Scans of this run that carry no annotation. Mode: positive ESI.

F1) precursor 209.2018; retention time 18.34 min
VS (70-100%): 191.135 | S (30-70%): 182.195, 167.107, 152.141, 149.081 | M (10-30%): 153.198, 124.153, 100.136 | W (0-10%): 181.119, 177.227, 167.925, 163.180, 151.106, 137.135, 135.081, 123.130, 121.122, 113.028

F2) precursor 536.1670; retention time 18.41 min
VS (70-100%): 281.053 | S (30-70%): 415.039, 299.063, 149.046 | M (10-30%): 359.031, 344.978, 341.020, 326.968, 223.065, 221.086, 147.066 | W (0-10%): 503.110, 355.071, 239.096, 225.044, 167.056

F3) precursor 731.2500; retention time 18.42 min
VS (70-100%): 237.080, 184.074 | S (30-70%): 238.081 | M (10-30%): 185.078 | W (0-10%): 312.100, 311.099, 163.061, 125.000

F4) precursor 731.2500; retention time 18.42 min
VS (70-100%): 682.221 | M (10-30%): 681.271, 184.086 | W (0-10%): 238.079, 237.069

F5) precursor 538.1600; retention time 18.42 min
VS (70-100%): 417.036, 283.050, 281.052, 149.045 | S (30-70%): 301.060, 300.063, 299.063, 282.053 | M (10-30%): 416.039, 361.028, 346.975, 343.017, 328.965, 223.068, 221.085, 151.042, 150.044, 147.066

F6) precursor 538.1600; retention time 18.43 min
VS (70-100%): 521.138 | S (30-70%): 505.111 | M (10-30%): 520.175 | W (0-10%): 521.741, 504.063, 301.038, 298.945, 283.044, 282.060, 281.051

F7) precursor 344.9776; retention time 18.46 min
VS (70-100%): 328.117 | S (30-70%): 327.129, 285.171, 232.915, 225.185, 173.096, 167.120 | M (10-30%): 312.955, 303.179, 301.088, 287.074, 282.302, 271.129, 255.087, 243.156, 241.141, 213.058, 205.201

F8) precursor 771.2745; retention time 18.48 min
VS (70-100%): 711.529 | S (30-70%): 712.542 | W (0-10%): 587.549

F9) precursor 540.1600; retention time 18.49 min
VS (70-100%): 419.035, 283.050 | S (30-70%): 303.058, 301.061, 285.047, 284.050, 151.042, 149.046 | M (10-30%): 418.037, 417.037, 348.974, 302.061, 300.063, 299.063, 282.053, 281.053, 223.081, 147.066

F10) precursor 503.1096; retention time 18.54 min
VS (70-100%): 281.053, 149.046 | S (30-70%): 415.039, 344.978, 299.063, 147.066 | M (10-30%): 359.031, 341.019, 326.968, 221.085, 167.056 | W (0-10%): 399.008, 239.096

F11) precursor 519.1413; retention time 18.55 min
VS (70-100%): 281.052 | S (30-70%): 299.063, 149.046 | M (10-30%): 415.039, 344.977, 326.968, 221.086, 147.067 | W (0-10%): 359.030, 341.020, 281.748, 239.097, 236.955, 225.043, 223.065, 175.192, 167.056, 110.095

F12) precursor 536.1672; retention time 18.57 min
VS (70-100%): 281.052 | S (30-70%): 415.039, 299.063, 149.046 | M (10-30%): 359.030, 344.978, 341.019, 326.967, 223.065, 221.085, 147.066 | W (0-10%): 503.109, 355.072, 239.096, 225.044, 167.056

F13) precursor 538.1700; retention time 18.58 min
VS (70-100%): 417.036, 283.050, 281.052, 149.046 | S (30-70%): 301.060, 299.063, 282.053 | M (10-30%): 416.040, 415.038, 361.028, 346.976, 343.017, 328.964, 300.063, 223.068, 221.085, 151.042, 147.066

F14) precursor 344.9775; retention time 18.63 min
VS (70-100%): 327.238 | S (30-70%): 328.267, 285.153, 271.170 | M (10-30%): 326.190, 309.328, 304.001, 301.300, 299.071, 297.215, 263.155, 213.149, 183.033, 177.120, 157.121 | W (0-10%): 292.112, 197.138, 193.129

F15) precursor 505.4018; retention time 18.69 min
VS (70-100%): 497.135 | S (30-70%): 488.376, 487.429, 417.189, 283.177, 281.105 | M (10-30%): 469.325, 447.340, 446.310, 445.304, 416.131, 301.221, 282.103, 223.206 | W (0-10%): 461.657, 429.432, 300.229, 221.174

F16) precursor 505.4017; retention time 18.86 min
VS (70-100%): 487.354 | S (30-70%): 496.941, 488.329, 445.237 | M (10-30%): 475.085, 470.141, 469.138, 461.181, 459.375, 447.245, 446.068, 420.049, 417.345, 375.315, 283.155 | W (0-10%): 496.125, 448.203, 385.176

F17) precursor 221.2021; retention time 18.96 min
VS (70-100%): 203.217 | S (30-70%): 163.192 | M (10-30%): 204.221, 193.115, 179.182, 175.190, 125.148, 122.974 | W (0-10%): 178.220, 177.106, 165.115, 162.178, 149.167, 137.142

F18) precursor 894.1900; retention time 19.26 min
VS (70-100%): 877.094, 859.073 | M (10-30%): 876.178, 861.079, 845.027, 808.500, 786.987 | W (0-10%): 877.813, 857.900, 838.512, 837.440, 809.615, 771.025, 757.047

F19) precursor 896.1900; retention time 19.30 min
VS (70-100%): 879.065 | M (10-30%): 877.764, 861.153, 789.142 | W (0-10%): 880.147, 863.182, 860.344, 847.224, 846.473, 837.425, 788.256, 773.175

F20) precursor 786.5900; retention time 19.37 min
VS (70-100%): 184.041 | M (10-30%): 185.064 | W (0-10%): 768.774, 743.640, 727.529, 186.027

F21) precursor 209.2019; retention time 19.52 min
VS (70-100%): 191.045 | S (30-70%): 192.130, 182.190, 167.185, 152.179, 149.072, 139.101 | M (10-30%): 153.201, 124.073, 100.139 | W (0-10%): 163.198, 151.105, 135.119, 127.169, 123.099, 121.114, 113.125, 109.115

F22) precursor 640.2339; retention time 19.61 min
VS (70-100%): 237.080 | W (0-10%): 311.100, 283.264

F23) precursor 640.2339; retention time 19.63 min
VS (70-100%): 237.088 | S (30-70%): 623.559 | M (10-30%): 622.545, 582.242, 555.163, 371.148, 311.145 | W (0-10%): 629.360, 608.466, 596.221, 583.248, 581.370, 580.316, 552.475, 510.393, 385.237, 355.081, 307.190

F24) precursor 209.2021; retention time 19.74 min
VS (70-100%): 191.115, 182.209 | S (30-70%): 167.036, 149.053 | M (10-30%): 192.156, 166.162, 163.161, 124.146 | W (0-10%): 177.206, 151.141, 135.149, 124.970, 109.147

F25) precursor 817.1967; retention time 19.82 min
VS (70-100%): 757.633 | S (30-70%): 758.629 | M (10-30%): 711.181 | W (0-10%): 799.714, 799.073, 785.153, 727.154, 697.166, 633.674

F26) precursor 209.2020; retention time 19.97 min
VS (70-100%): 209.201 | S (30-70%): 191.105 | M (10-30%): 182.202, 167.134, 152.174, 149.040, 139.162 | W (0-10%): 181.109, 167.941, 163.108, 138.136, 134.990, 121.122, 113.093, 111.146

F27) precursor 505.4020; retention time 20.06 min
VS (70-100%): 446.275, 243.889, 134.856, 100.906, 92.975 | S (30-70%): 344.027

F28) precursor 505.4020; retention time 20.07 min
VS (70-100%): 497.098 | S (30-70%): 488.384, 487.380 | M (10-30%): 470.344, 447.356, 445.312, 392.985 | W (0-10%): 496.209, 492.026, 469.413, 461.514, 446.244, 429.283, 413.197, 315.335, 297.232, 283.151, 281.050

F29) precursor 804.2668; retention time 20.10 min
VS (70-100%): 755.232 | M (10-30%): 754.602, 237.068 | W (0-10%): 533.120

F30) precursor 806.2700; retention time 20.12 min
VS (70-100%): 237.081 | M (10-30%): 239.077, 238.081 | W (0-10%): 312.102, 311.100, 223.066, 163.061

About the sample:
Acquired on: LTQ Velos ETD
Run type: pooled QC
Method: LC-MS/MS lipidomics, positive mode
Dataset: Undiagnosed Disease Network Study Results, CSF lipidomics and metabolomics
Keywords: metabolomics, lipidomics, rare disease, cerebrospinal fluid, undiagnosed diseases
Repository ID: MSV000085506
